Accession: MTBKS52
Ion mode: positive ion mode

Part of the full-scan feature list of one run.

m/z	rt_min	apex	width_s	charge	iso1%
116.071	1.01	1.2e1	3	-	-
105.112	1.03	7.4e0	5	-	-
130.054	1.04	4.4e1	5	-	-
102.091	1.04	1.4e1	5	-	-
315.929	1.04	1.0e1	3	-	-
592.990	1.04	7.1e0	5	-	-
531.064	1.07	2.3e1	5	-	-
152.058	1.07	1.0e1	6	-	-
128.957	1.07	8.1e0	6	-	-
394.995	1.07	1.2e1	3	-	-
143.955	1.07	8.1e0	5	-	-
102.060	1.08	6.1e0	5	-	-
175.125	1.08	5.8e0	5	-	-
334.981	1.10	1.7e1	4	-	-
143.038	1.10	1.5e1	7	-	-
277.031	1.11	4.2e1	4	-	-
157.016	1.11	3.5e1	12	-	-
128.949	1.11	7.1e0	3	-	-
189.043	1.12	1.5e1	4	-	-
115.044	1.12	2.0e1	4	-	-
138.052	1.12	1.2e1	3	-	-
294.008	1.12	5.6e0	4	-	-
139.037	1.13	1.8e1	4	-	-
363.002	1.14	3.7e1	3	-	-
276.125	1.14	2.4e1	4	-	-
127.044	1.14	1.5e1	5	-	-
233.969	1.14	7.1e0	4	-	-
337.092	1.14	5.1e0	4	-	-
152.062	1.16	1.0e1	6	-	-
175.118	1.16	6.1e0	3	-	-
130.974	1.17	1.1e1	5	-	-
189.045	1.18	1.5e1	6	-	-
113.966	1.19	3.2e1	3	-	-
102.015	1.21	5.1e0	5	-	-
139.965	1.22	5.1e0	6	-	-
277.105	1.23	3.9e1	4	-	-
185.949	1.23	1.5e1	4	-	-
229.987	1.23	1.0e1	3	-	-
275.990	1.24	2.1e1	3	-	-
193.925	1.24	7.1e0	4	-	-
152.061	1.25	4.4e1	4	-	-
148.062	1.25	2.1e1	4	-	-
128.070	1.25	5.1e0	4	-	-
101.026	1.26	1.1e1	6	-	-
405.989	1.29	9.1e0	3	-	-
136.066	1.29	3.2e1	5	-	-
112.052	1.29	2.7e1	2	-	-
189.045	1.29	1.6e1	8	-	-
129.028	1.29	1.1e1	4	-	-
157.016	1.30	2.0e1	3	-	-
124.038	1.30	7.1e0	6	-	-
221.065	1.30	6.1e0	4	-	-
158.966	1.31	2.1e1	6	-	-
263.027	1.33	2.0e1	4	-	-
130.970	1.33	1.7e1	2	-	-
185.991	1.33	6.1e0	3	-	-
245.006	1.34	1.1e1	4	-	-
104.110	1.35	1.8e1	5	-	-
127.038	1.35	1.3e1	6	-	-
261.051	1.37	1.1e1	3	-	-
227.022	1.37	1.0e1	3	-	-
129.022	1.37	8.1e0	4	-	-
115.040	1.38	1.4e1	6	-	-
349.056	1.38	7.1e0	6	-	-
117.936	1.38	7.0e0	5	-	-
102.093	1.39	1.7e1	7	-	-
145.934	1.39	5.1e0	8	-	-
128.953	1.40	1.4e1	9	-	-
157.015	1.40	1.3e1	4	-	-
130.971	1.41	1.9e1	5	-	-
129.958	1.41	6.1e0	4	-	-
463.993	1.41	6.1e0	3	-	-
259.967	1.42	1.6e1	5	-	-
202.963	1.43	8.1e0	3	-	-
102.088	1.44	1.4e1	4	-	-
128.035	1.45	6.1e0	6	-	-
308.095	1.46	1.2e1	5	-	-
212.954	1.46	9.1e0	4	-	-
462.983	1.47	4.4e1	2	-	-
125.026	1.47	3.9e1	3	-	-
544.140	1.47	2.1e1	4	-	-
123.008	1.47	1.7e1	3	-	-
349.080	1.47	8.1e0	3	-	-
385.088	1.47	7.1e0	3	-	-
141.021	1.48	3.4e1	4	-	-
130.053	1.48	2.6e1	3	-	-
261.963	1.48	5.1e0	7	-	-
201.965	1.49	2.6e1	3	-	-
289.979	1.49	1.6e1	4	-	-
407.141	1.49	9.1e0	2	-	-
134.043	1.49	8.4e0	2	-	-
231.106	1.49	7.1e0	4	-	-
431.947	1.49	6.1e0	3	-	-
106.059	1.49	6.0e0	3	-	-
439.986	1.50	3.5e1	5	-	-
187.114	1.50	1.2e1	5	-	-
263.965	1.51	2.4e1	3	-	-
147.040	1.51	2.2e1	4	-	-
346.132	1.51	2.5e1	4	-	-
102.096	1.52	1.1e1	4	-	-
114.972	1.52	1.0e1	3	-	-
332.150	1.52	7.1e0	8	-	-
166.075	1.53	1.4e1	3	-	-
130.974	1.54	2.3e1	5	-	-
113.965	1.55	3.4e1	5	-	-
193.924	1.55	1.1e1	3	-	-
158.963	1.56	3.6e1	6	-	-
322.596	1.56	1.7e1	5	-	-
170.087	1.56	1.5e1	3	-	-
102.092	1.56	1.5e1	7	-	-
114.072	1.57	6.1e0	4	-	-
130.050	1.58	3.5e1	5	-	-
229.158	1.58	1.4e1	3	-	-
337.090	1.58	1.0e1	4	-	-
130.054	1.59	3.9e1	4	-	-
160.112	1.59	8.1e0	3	-	-
185.946	1.59	6.9e0	3	-	-
202.955	1.60	6.1e0	4	-	-
643.172	1.62	3.1e1	2	-	-
147.060	1.63	1.0e1	3	-	-
117.934	1.63	6.1e0	5	-	-
166.063	1.64	2.8e1	7	-	-
115.038	1.64	5.1e0	5	-	-
121.067	1.66	1.9e1	7	-	-
128.959	1.66	1.5e1	3	-	-
143.038	1.67	7.1e0	5	-	-
322.592	1.67	3.3e1	11	-	-
127.040	1.67	1.2e1	4	-	-
644.157	1.67	7.1e0	4	-	-
135.949	1.68	5.1e0	7	-	-
538.132	1.70	9.1e0	4	-	-
313.572	1.70	9.1e0	3	-	-
202.953	1.71	7.1e0	5	-	-
330.065	1.73	1.8e1	5	-	-
117.938	1.73	9.1e0	4	-	-
229.160	1.73	6.1e0	5	-	-
130.051	1.73	3.4e1	7	-	-
145.933	1.75	1.1e1	7	-	-
158.965	1.76	3.9e1	14	-	-
142.961	1.76	9.7e0	5	-	-
155.007	1.77	2.1e1	19	-	-
201.017	1.77	6.2e0	4	-	-
515.126	1.78	6.1e0	5	-	-
323.090	1.78	9.1e0	2	-	-
111.024	1.79	5.7e0	4	-	-
106.994	1.80	5.1e0	6	-	-
330.070	1.81	2.6e1	4	-	-
163.104	1.81	6.1e0	4	-	-
128.955	1.82	1.8e1	8	-	-
343.998	1.83	1.7e1	4	-	-
182.990	1.83	5.6e0	8	-	-
322.094	1.84	3.0e1	3	-	-
159.967	1.84	9.1e0	4	-	-
135.950	1.84	6.2e0	2	-	-
114.976	1.85	8.1e0	3	-	-
277.031	1.86	9.1e0	3	-	-
538.133	1.87	2.9e1	5	-	-
486.125	1.87	2.7e1	4	-	-
524.207	1.87	1.2e1	4	-	-
230.170	1.87	7.1e0	4	-	-
113.967	1.88	4.3e1	17	-	-
485.119	1.88	2.6e1	5	-	-
241.157	1.89	3.5e1	4	-	-
269.162	1.89	3.4e1	4	-	-
189.964	1.89	2.9e1	3	-	-
275.567	1.89	1.7e1	3	-	-
219.055	1.89	1.2e1	3	-	-
217.959	1.89	2.5e1	4	-	-
152.061	1.89	2.4e1	4	-	-
145.973	1.89	9.0e0	5	-	-
113.027	1.89	5.1e0	4	-	-
204.007	1.89	5.1e0	5	-	-
143.121	1.90	7.1e0	4	-	-
186.959	1.91	1.2e1	5	-	-
170.048	1.92	4.3e1	3	-	-
241.162	1.92	2.5e1	3	-	-
116.072	1.92	7.1e0	4	-	-
205.039	1.94	1.8e1	3	-	-
156.975	1.94	5.1e0	4	-	-
155.003	1.94	2.5e1	5	-	-
133.109	1.96	2.7e1	3	-	-
111.021	1.99	8.1e0	5	-	-
186.962	2.00	2.0e1	9	-	-
102.016	2.02	5.1e0	3	-	-
276.162	2.03	7.7e0	3	-	-
133.108	2.04	4.5e1	3	-	-
116.072	2.05	1.2e1	6	-	-
159.964	2.05	7.1e0	4	-	-
171.152	2.06	5.1e0	5	-	-
114.975	2.07	9.1e0	7	-	-
158.006	2.08	1.0e1	4	-	-
308.086	2.08	5.4e0	3	-	-
102.096	2.09	1.8e1	4	-	-
111.986	2.09	5.1e0	3	-	-
142.965	2.10	9.1e0	5	-	-
307.580	2.10	6.1e0	4	-	-
112.966	2.12	1.4e1	4	-	-
158.966	2.13	4.5e1	13	-	-
130.970	2.13	2.5e1	32	-	-
115.970	2.13	7.1e0	3	-	-
